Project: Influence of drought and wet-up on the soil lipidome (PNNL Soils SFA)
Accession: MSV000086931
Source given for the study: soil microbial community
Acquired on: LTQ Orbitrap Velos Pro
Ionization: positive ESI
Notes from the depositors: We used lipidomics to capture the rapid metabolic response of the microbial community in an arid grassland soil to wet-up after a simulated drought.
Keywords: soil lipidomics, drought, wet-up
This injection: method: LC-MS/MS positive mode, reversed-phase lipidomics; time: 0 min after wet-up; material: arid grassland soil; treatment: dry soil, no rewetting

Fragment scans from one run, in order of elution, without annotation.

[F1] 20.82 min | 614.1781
m/z: 283.0401 Int.: 5
m/z: 355.0794 Int.: 19
m/z: 356.0701 Int.: 28
m/z: 357.0609 Int.: 100
m/z: 358.0591 Int.: 45
m/z: 359.0616 Int.: 67
m/z: 373.0372 Int.: 5
m/z: 375.1157 Int.: 5
m/z: 581.1783 Int.: 12
m/z: 596.9726 Int.: 9

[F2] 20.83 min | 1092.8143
m/z: 1092.1995 Int.: 31
m/z: 1092.9095 Int.: 100

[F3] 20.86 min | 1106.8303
m/z: 1105.8345 Int.: 14
m/z: 1106.1257 Int.: 1
m/z: 1106.2347 Int.: 1
m/z: 1106.3431 Int.: 1
m/z: 1106.4492 Int.: 1
m/z: 1106.8315 Int.: 100
m/z: 1107.2347 Int.: 1

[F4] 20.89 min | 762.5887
m/z: 184.0188 Int.: 100
m/z: 184.9955 Int.: 21
m/z: 186.0197 Int.: 7
m/z: 498.3769 Int.: 5
m/z: 500.5502 Int.: 5

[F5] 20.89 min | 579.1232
m/z: 220.9915 Int.: 50
m/z: 222.0697 Int.: 13
m/z: 281.0406 Int.: 30
m/z: 283.0750 Int.: 15
m/z: 355.0993 Int.: 38
m/z: 356.1156 Int.: 27
m/z: 357.0296 Int.: 73
m/z: 415.0847 Int.: 18
m/z: 415.9291 Int.: 11
m/z: 417.0194 Int.: 72
m/z: 490.0891 Int.: 11
m/z: 491.1770 Int.: 31
m/z: 560.5833 Int.: 100
m/z: 561.6822 Int.: 58

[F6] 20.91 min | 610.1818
m/z: 147.0653 Int.: 7
m/z: 149.0446 Int.: 10
m/z: 221.0840 Int.: 34
m/z: 239.0944 Int.: 6
m/z: 266.9986 Int.: 17
m/z: 281.0504 Int.: 24
m/z: 285.0089 Int.: 13
m/z: 299.0610 Int.: 9
m/z: 355.0692 Int.: 100
m/z: 400.9839 Int.: 16
m/z: 415.0357 Int.: 10

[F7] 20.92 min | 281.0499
m/z: 85.1000 Int.: 8
m/z: 143.0660 Int.: 6
m/z: 154.1458 Int.: 5
m/z: 182.9941 Int.: 5
m/z: 224.2427 Int.: 8
m/z: 245.2972 Int.: 16
m/z: 246.1774 Int.: 8
m/z: 253.1634 Int.: 7
m/z: 263.2871 Int.: 100
m/z: 268.1109 Int.: 5

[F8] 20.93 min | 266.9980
m/z: 97.0404 Int.: 8
m/z: 125.0725 Int.: 9
m/z: 133.0838 Int.: 11
m/z: 137.1331 Int.: 9
m/z: 141.0761 Int.: 18
m/z: 195.0829 Int.: 29
m/z: 208.9955 Int.: 5
m/z: 222.9827 Int.: 13
m/z: 249.0400 Int.: 100

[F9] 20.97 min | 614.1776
m/z: 149.0445 Int.: 13
m/z: 221.0840 Int.: 26
m/z: 222.0841 Int.: 14
m/z: 223.0803 Int.: 30
m/z: 268.9955 Int.: 17
m/z: 283.0473 Int.: 26
m/z: 287.0056 Int.: 13
m/z: 355.0691 Int.: 21
m/z: 356.0697 Int.: 26
m/z: 357.0669 Int.: 100
m/z: 358.0668 Int.: 42
m/z: 359.0643 Int.: 61
m/z: 402.9818 Int.: 12
m/z: 404.9785 Int.: 13

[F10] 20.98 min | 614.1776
m/z: 283.0644 Int.: 6
m/z: 355.0846 Int.: 17
m/z: 356.0673 Int.: 25
m/z: 357.0517 Int.: 100
m/z: 358.0419 Int.: 42
m/z: 359.0242 Int.: 69
m/z: 373.0771 Int.: 6
m/z: 375.0779 Int.: 4
m/z: 581.1186 Int.: 8
m/z: 596.9698 Int.: 8

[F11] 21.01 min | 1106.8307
m/z: 1105.9487 Int.: 22
m/z: 1106.8462 Int.: 100

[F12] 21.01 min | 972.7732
m/z: 99.0437 Int.: 1
m/z: 111.0437 Int.: 1
m/z: 115.0751 Int.: 1
m/z: 143.0701 Int.: 5
m/z: 972.7726 Int.: 100

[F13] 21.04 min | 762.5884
m/z: 183.9651 Int.: 100
m/z: 184.9852 Int.: 23
m/z: 185.9711 Int.: 9
m/z: 498.3766 Int.: 4
m/z: 500.4827 Int.: 4
m/z: 744.7430 Int.: 4

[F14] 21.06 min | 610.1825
m/z: 147.0653 Int.: 7
m/z: 149.0445 Int.: 10
m/z: 221.0839 Int.: 34
m/z: 239.0944 Int.: 6
m/z: 266.9984 Int.: 17
m/z: 281.0503 Int.: 24
m/z: 285.0088 Int.: 13
m/z: 299.0610 Int.: 9
m/z: 355.0691 Int.: 100
m/z: 400.9837 Int.: 15
m/z: 415.0355 Int.: 9

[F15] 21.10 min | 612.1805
m/z: 147.0651 Int.: 17
m/z: 149.0443 Int.: 20
m/z: 221.0837 Int.: 51
m/z: 223.0801 Int.: 21
m/z: 266.9983 Int.: 26
m/z: 268.9956 Int.: 21
m/z: 281.0501 Int.: 28
m/z: 283.0472 Int.: 20
m/z: 285.0084 Int.: 19
m/z: 355.0688 Int.: 66
m/z: 356.0693 Int.: 38
m/z: 357.0664 Int.: 100
m/z: 402.9812 Int.: 26
m/z: 417.0336 Int.: 13

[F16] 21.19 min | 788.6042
m/z: 184.0278 Int.: 100
m/z: 185.0334 Int.: 27
m/z: 186.0348 Int.: 9
m/z: 770.7606 Int.: 5

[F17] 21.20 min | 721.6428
m/z: 116.0702 Int.: 8
m/z: 184.0731 Int.: 2
m/z: 265.2519 Int.: 2
m/z: 380.3154 Int.: 41
m/z: 381.3184 Int.: 13
m/z: 398.3257 Int.: 2
m/z: 439.3888 Int.: 10
m/z: 440.3922 Int.: 3
m/z: 721.6436 Int.: 100

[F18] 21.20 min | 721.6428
m/z: 381.4431 Int.: 100
m/z: 398.4802 Int.: 41
m/z: 662.7156 Int.: 27

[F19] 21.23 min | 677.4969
m/z: 151.0183 Int.: 100
m/z: 658.6161 Int.: 9
m/z: 659.6287 Int.: 13

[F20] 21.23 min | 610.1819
m/z: 147.0652 Int.: 8
m/z: 149.0444 Int.: 10
m/z: 221.0838 Int.: 34
m/z: 239.0943 Int.: 6
m/z: 266.9983 Int.: 17
m/z: 281.0502 Int.: 23
m/z: 285.0086 Int.: 14
m/z: 299.0608 Int.: 9
m/z: 355.0690 Int.: 100
m/z: 400.9833 Int.: 16
m/z: 415.0354 Int.: 11

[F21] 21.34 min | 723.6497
m/z: 380.4175 Int.: 31
m/z: 381.3983 Int.: 38
m/z: 382.3911 Int.: 5
m/z: 398.3578 Int.: 2
m/z: 399.4089 Int.: 2
m/z: 440.5092 Int.: 8
m/z: 663.6609 Int.: 4
m/z: 723.6391 Int.: 100

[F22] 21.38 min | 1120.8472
m/z: 143.0699 Int.: 1
m/z: 1120.8451 Int.: 100

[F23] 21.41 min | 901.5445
m/z: 605.2802 Int.: 64
m/z: 623.2744 Int.: 34
m/z: 873.6248 Int.: 19
m/z: 882.7604 Int.: 10
m/z: 883.6005 Int.: 100
m/z: 884.7802 Int.: 4

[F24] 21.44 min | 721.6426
m/z: 184.0065 Int.: 6
m/z: 366.3919 Int.: 5
m/z: 378.2929 Int.: 4
m/z: 380.3294 Int.: 100
m/z: 381.2876 Int.: 19
m/z: 398.3367 Int.: 5
m/z: 439.3824 Int.: 23
m/z: 566.6191 Int.: 7
m/z: 703.5145 Int.: 7

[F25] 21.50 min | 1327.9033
m/z: 439.2612 Int.: 9
m/z: 440.2177 Int.: 6
m/z: 495.2715 Int.: 25
m/z: 496.3486 Int.: 19
m/z: 497.3685 Int.: 10
m/z: 551.2501 Int.: 18
m/z: 552.3431 Int.: 30
m/z: 553.3223 Int.: 8
m/z: 607.5137 Int.: 17
m/z: 608.5331 Int.: 33
m/z: 609.4160 Int.: 15
m/z: 663.4754 Int.: 55
m/z: 664.4985 Int.: 100
m/z: 665.5078 Int.: 51

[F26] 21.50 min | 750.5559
m/z: 184.0725 Int.: 67
m/z: 185.0775 Int.: 13
m/z: 236.1482 Int.: 15
m/z: 387.2862 Int.: 8
m/z: 392.7295 Int.: 9
m/z: 480.3635 Int.: 11
m/z: 486.3778 Int.: 51
m/z: 488.3920 Int.: 27
m/z: 495.2658 Int.: 13
m/z: 498.3773 Int.: 100
m/z: 500.3945 Int.: 52
m/z: 551.3308 Int.: 33
m/z: 607.3788 Int.: 19
m/z: 624.3151 Int.: 9

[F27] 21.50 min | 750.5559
m/z: 184.0204 Int.: 7
m/z: 468.4514 Int.: 7
m/z: 470.5464 Int.: 10
m/z: 480.5175 Int.: 10
m/z: 486.4820 Int.: 19
m/z: 488.4774 Int.: 13
m/z: 494.4203 Int.: 7
m/z: 498.4091 Int.: 36
m/z: 500.3688 Int.: 24
m/z: 607.2986 Int.: 7
m/z: 609.6014 Int.: 7
m/z: 663.4564 Int.: 100
m/z: 731.7140 Int.: 6
m/z: 732.7116 Int.: 32

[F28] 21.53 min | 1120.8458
m/z: 1120.1816 Int.: 80
m/z: 1120.9688 Int.: 100

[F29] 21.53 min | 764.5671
m/z: 183.9662 Int.: 100
m/z: 185.0021 Int.: 31
m/z: 186.0779 Int.: 9
m/z: 500.4091 Int.: 13
m/z: 609.6371 Int.: 9

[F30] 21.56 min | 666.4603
m/z: 260.2355 Int.: 4
m/z: 278.2465 Int.: 5
m/z: 440.2074 Int.: 4
m/z: 441.2083 Int.: 12
m/z: 442.2107 Int.: 9
m/z: 496.2670 Int.: 32
m/z: 497.2710 Int.: 96
m/z: 498.2733 Int.: 100
m/z: 552.3298 Int.: 12
m/z: 553.3334 Int.: 52
m/z: 554.3362 Int.: 90
m/z: 609.3934 Int.: 8
m/z: 610.3986 Int.: 28
m/z: 648.5911 Int.: 10

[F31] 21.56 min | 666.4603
m/z: 553.3671 Int.: 9
m/z: 554.3736 Int.: 13
m/z: 608.6737 Int.: 5
m/z: 609.5679 Int.: 39
m/z: 610.4127 Int.: 100
m/z: 648.6100 Int.: 14

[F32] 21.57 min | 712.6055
m/z: 456.4316 Int.: 33
m/z: 474.4007 Int.: 100
m/z: 475.3733 Int.: 11
m/z: 694.7118 Int.: 10
m/z: 712.6155 Int.: 99

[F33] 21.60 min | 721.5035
m/z: 116.0708 Int.: 16
m/z: 124.0355 Int.: 7
m/z: 184.0729 Int.: 84
m/z: 327.0663 Int.: 7
m/z: 380.3152 Int.: 100
m/z: 435.8961 Int.: 7
m/z: 439.3869 Int.: 14
m/z: 440.1750 Int.: 8
m/z: 495.2384 Int.: 31
m/z: 496.2299 Int.: 10
m/z: 551.2925 Int.: 12
m/z: 552.3092 Int.: 8
m/z: 566.5261 Int.: 12
m/z: 573.8646 Int.: 7

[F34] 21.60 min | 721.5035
m/z: 184.0408 Int.: 21
m/z: 366.4477 Int.: 10
m/z: 380.3181 Int.: 100
m/z: 397.3528 Int.: 7
m/z: 439.5230 Int.: 24
m/z: 486.5770 Int.: 6
m/z: 565.7784 Int.: 38
m/z: 566.5663 Int.: 62
m/z: 580.6548 Int.: 10
m/z: 662.6565 Int.: 5
m/z: 677.8375 Int.: 6
m/z: 702.8061 Int.: 10
m/z: 703.7337 Int.: 30
m/z: 704.9161 Int.: 7

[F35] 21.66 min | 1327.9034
m/z: 439.2996 Int.: 5
m/z: 440.4535 Int.: 11
m/z: 495.3450 Int.: 30
m/z: 496.4597 Int.: 28
m/z: 497.3445 Int.: 8
m/z: 551.3993 Int.: 18
m/z: 552.3779 Int.: 23
m/z: 553.3635 Int.: 8
m/z: 607.3872 Int.: 22
m/z: 608.5593 Int.: 37
m/z: 609.5449 Int.: 13
m/z: 663.4772 Int.: 50
m/z: 664.5604 Int.: 100
m/z: 665.5052 Int.: 36

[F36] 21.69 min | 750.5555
m/z: 184.1410 Int.: 7
m/z: 396.2821 Int.: 7
m/z: 468.4714 Int.: 8
m/z: 470.5126 Int.: 9
m/z: 486.4255 Int.: 14
m/z: 488.4476 Int.: 7
m/z: 498.4113 Int.: 24
m/z: 500.5245 Int.: 20
m/z: 581.7255 Int.: 8
m/z: 607.8672 Int.: 7
m/z: 609.6008 Int.: 11
m/z: 663.5491 Int.: 100
m/z: 718.6650 Int.: 7
m/z: 732.6497 Int.: 84

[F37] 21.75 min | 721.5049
m/z: 184.0538 Int.: 14
m/z: 352.2544 Int.: 5
m/z: 380.3066 Int.: 51
m/z: 381.3625 Int.: 5
m/z: 439.3867 Int.: 13
m/z: 565.6946 Int.: 45
m/z: 566.6760 Int.: 100
m/z: 580.6690 Int.: 20
m/z: 653.5114 Int.: 8
m/z: 662.6515 Int.: 5
m/z: 685.5866 Int.: 7
m/z: 702.7394 Int.: 22
m/z: 703.6907 Int.: 41
m/z: 704.6382 Int.: 8

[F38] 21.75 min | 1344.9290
m/z: 399.4303 Int.: 13
m/z: 922.1277 Int.: 14
m/z: 1025.0482 Int.: 23
m/z: 1066.5106 Int.: 27
m/z: 1171.1462 Int.: 21
m/z: 1213.0944 Int.: 19
m/z: 1214.1312 Int.: 12
m/z: 1276.8644 Int.: 13
m/z: 1282.4757 Int.: 25
m/z: 1301.4098 Int.: 22
m/z: 1308.3246 Int.: 13
m/z: 1309.2753 Int.: 16
m/z: 1326.3038 Int.: 37
m/z: 1327.1143 Int.: 100

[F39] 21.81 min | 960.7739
m/z: 101.0593 Int.: 1
m/z: 129.0544 Int.: 1
m/z: 959.1863 Int.: 1
m/z: 960.7722 Int.: 100

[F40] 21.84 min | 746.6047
m/z: 184.0035 Int.: 100
m/z: 584.6179 Int.: 7
m/z: 591.5599 Int.: 77
m/z: 605.6295 Int.: 6
m/z: 648.6791 Int.: 11
m/z: 728.7203 Int.: 14

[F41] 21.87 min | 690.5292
m/z: 164.0293 Int.: 100
m/z: 672.7106 Int.: 4

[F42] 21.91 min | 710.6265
m/z: 486.5203 Int.: 18
m/z: 488.4605 Int.: 100
m/z: 489.4163 Int.: 7
m/z: 692.6893 Int.: 17

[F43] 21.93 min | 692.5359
m/z: 164.0925 Int.: 19
m/z: 165.0967 Int.: 5
m/z: 692.5352 Int.: 100

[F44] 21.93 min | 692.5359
m/z: 164.0211 Int.: 100
m/z: 165.0153 Int.: 31

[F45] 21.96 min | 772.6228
m/z: 184.0443 Int.: 77
m/z: 617.6107 Int.: 100
m/z: 754.7029 Int.: 5

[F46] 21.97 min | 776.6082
m/z: 184.0082 Int.: 100
m/z: 184.9884 Int.: 13
m/z: 758.7408 Int.: 14

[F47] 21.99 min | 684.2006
m/z: 147.0652 Int.: 11
m/z: 149.0445 Int.: 13
m/z: 207.0319 Int.: 12
m/z: 221.0838 Int.: 42
m/z: 225.0424 Int.: 13
m/z: 266.9984 Int.: 8
m/z: 281.0502 Int.: 17
m/z: 341.0168 Int.: 100
m/z: 355.0691 Int.: 70
m/z: 359.0274 Int.: 40
m/z: 400.9836 Int.: 13
m/z: 429.0873 Int.: 64
m/z: 665.5889 Int.: 14
m/z: 666.5913 Int.: 11

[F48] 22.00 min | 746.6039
m/z: 184.0206 Int.: 100
m/z: 591.5984 Int.: 32
m/z: 605.6057 Int.: 6
m/z: 728.7055 Int.: 9

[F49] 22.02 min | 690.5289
m/z: 164.0492 Int.: 100
m/z: 165.1068 Int.: 4
m/z: 432.1560 Int.: 4
m/z: 433.1155 Int.: 11
m/z: 434.1363 Int.: 4
m/z: 435.0789 Int.: 5
m/z: 672.6367 Int.: 4

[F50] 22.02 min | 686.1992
m/z: 147.0653 Int.: 22
m/z: 149.0446 Int.: 32
m/z: 221.0840 Int.: 60
m/z: 225.0428 Int.: 24
m/z: 281.0504 Int.: 21
m/z: 341.0171 Int.: 96
m/z: 342.0174 Int.: 56
m/z: 343.0148 Int.: 100
m/z: 355.0692 Int.: 47
m/z: 356.0700 Int.: 28
m/z: 357.0669 Int.: 56
m/z: 359.0276 Int.: 38
m/z: 361.0254 Int.: 39
m/z: 431.0860 Int.: 41

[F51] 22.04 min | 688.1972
m/z: 149.0444 Int.: 25
m/z: 221.0837 Int.: 36
m/z: 223.0804 Int.: 35
m/z: 341.0168 Int.: 33
m/z: 342.0172 Int.: 36
m/z: 343.0145 Int.: 100
m/z: 344.0143 Int.: 42
m/z: 345.0128 Int.: 39
m/z: 357.0667 Int.: 51
m/z: 358.0669 Int.: 26
m/z: 359.0631 Int.: 23
m/z: 361.0252 Int.: 44
m/z: 431.0862 Int.: 29
m/z: 433.0837 Int.: 23

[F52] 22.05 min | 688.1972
m/z: 342.0936 Int.: 6
m/z: 343.0221 Int.: 14
m/z: 344.0441 Int.: 5
m/z: 345.0513 Int.: 7
m/z: 355.1015 Int.: 7
m/z: 356.0449 Int.: 6
m/z: 357.0700 Int.: 19
m/z: 358.0383 Int.: 7
m/z: 359.1667 Int.: 11
m/z: 429.1063 Int.: 18
m/z: 430.1328 Int.: 23
m/z: 431.1010 Int.: 100
m/z: 432.0843 Int.: 55
m/z: 433.0663 Int.: 85

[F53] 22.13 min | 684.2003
m/z: 147.0653 Int.: 13
m/z: 149.0445 Int.: 16
m/z: 207.0319 Int.: 13
m/z: 221.0839 Int.: 38
m/z: 225.0425 Int.: 13
m/z: 239.0944 Int.: 7
m/z: 266.9985 Int.: 11
m/z: 281.0504 Int.: 18
m/z: 285.0088 Int.: 9
m/z: 341.0169 Int.: 100
m/z: 355.0691 Int.: 52
m/z: 359.0275 Int.: 39
m/z: 400.9838 Int.: 14
m/z: 429.0873 Int.: 31

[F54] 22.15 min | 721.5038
m/z: 104.1062 Int.: 63
m/z: 105.1099 Int.: 16
m/z: 115.0854 Int.: 15
m/z: 172.0761 Int.: 14
m/z: 184.0728 Int.: 100
m/z: 196.1209 Int.: 14
m/z: 380.3141 Int.: 66
m/z: 525.9071 Int.: 12
m/z: 551.3064 Int.: 30
m/z: 580.5361 Int.: 63
m/z: 703.6844 Int.: 26

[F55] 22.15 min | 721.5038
m/z: 380.3326 Int.: 22
m/z: 398.4245 Int.: 7
m/z: 439.3990 Int.: 6
m/z: 579.6704 Int.: 10
m/z: 580.5443 Int.: 93
m/z: 581.3521 Int.: 11
m/z: 663.5715 Int.: 9
m/z: 665.5172 Int.: 14
m/z: 674.7889 Int.: 8
m/z: 675.9050 Int.: 6
m/z: 685.7853 Int.: 7
m/z: 686.5950 Int.: 7
m/z: 702.7474 Int.: 70
m/z: 703.6368 Int.: 100

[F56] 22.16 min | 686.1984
m/z: 147.0652 Int.: 24
m/z: 149.0444 Int.: 30
m/z: 221.0838 Int.: 54
m/z: 225.0426 Int.: 21
m/z: 281.0506 Int.: 22
m/z: 341.0167 Int.: 90
m/z: 342.0171 Int.: 58
m/z: 343.0146 Int.: 100
m/z: 355.0692 Int.: 44
m/z: 356.0692 Int.: 25
m/z: 357.0670 Int.: 57
m/z: 359.0274 Int.: 34
m/z: 361.0256 Int.: 38
m/z: 431.0858 Int.: 42

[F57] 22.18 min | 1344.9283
m/z: 487.6511 Int.: 13
m/z: 711.8020 Int.: 11
m/z: 855.6783 Int.: 8
m/z: 860.6862 Int.: 9
m/z: 932.0464 Int.: 14
m/z: 1088.8890 Int.: 9
m/z: 1169.0986 Int.: 10
m/z: 1170.0365 Int.: 10
m/z: 1291.9635 Int.: 9
m/z: 1309.0474 Int.: 20
m/z: 1312.7184 Int.: 8
m/z: 1313.5155 Int.: 9
m/z: 1326.8588 Int.: 100
m/z: 1327.8633 Int.: 40

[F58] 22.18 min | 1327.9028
m/z: 765.5884 Int.: 6
m/z: 885.0186 Int.: 5
m/z: 1061.6295 Int.: 5
m/z: 1114.9375 Int.: 5
m/z: 1129.8118 Int.: 7
m/z: 1141.6439 Int.: 9
m/z: 1236.3889 Int.: 5
m/z: 1270.3967 Int.: 5
m/z: 1274.0333 Int.: 9
m/z: 1284.1904 Int.: 5
m/z: 1286.1287 Int.: 12
m/z: 1292.0211 Int.: 20
m/z: 1309.9645 Int.: 100
m/z: 1310.6790 Int.: 7

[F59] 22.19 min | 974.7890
m/z: 111.0437 Int.: 1
m/z: 115.0750 Int.: 1
m/z: 143.0701 Int.: 4
m/z: 974.7880 Int.: 100

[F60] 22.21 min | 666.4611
m/z: 278.2467 Int.: 6
m/z: 552.3320 Int.: 7
m/z: 553.3338 Int.: 32
m/z: 554.3363 Int.: 57
m/z: 609.3954 Int.: 28
m/z: 610.3984 Int.: 100
m/z: 648.5897 Int.: 7
m/z: 666.4599 Int.: 53
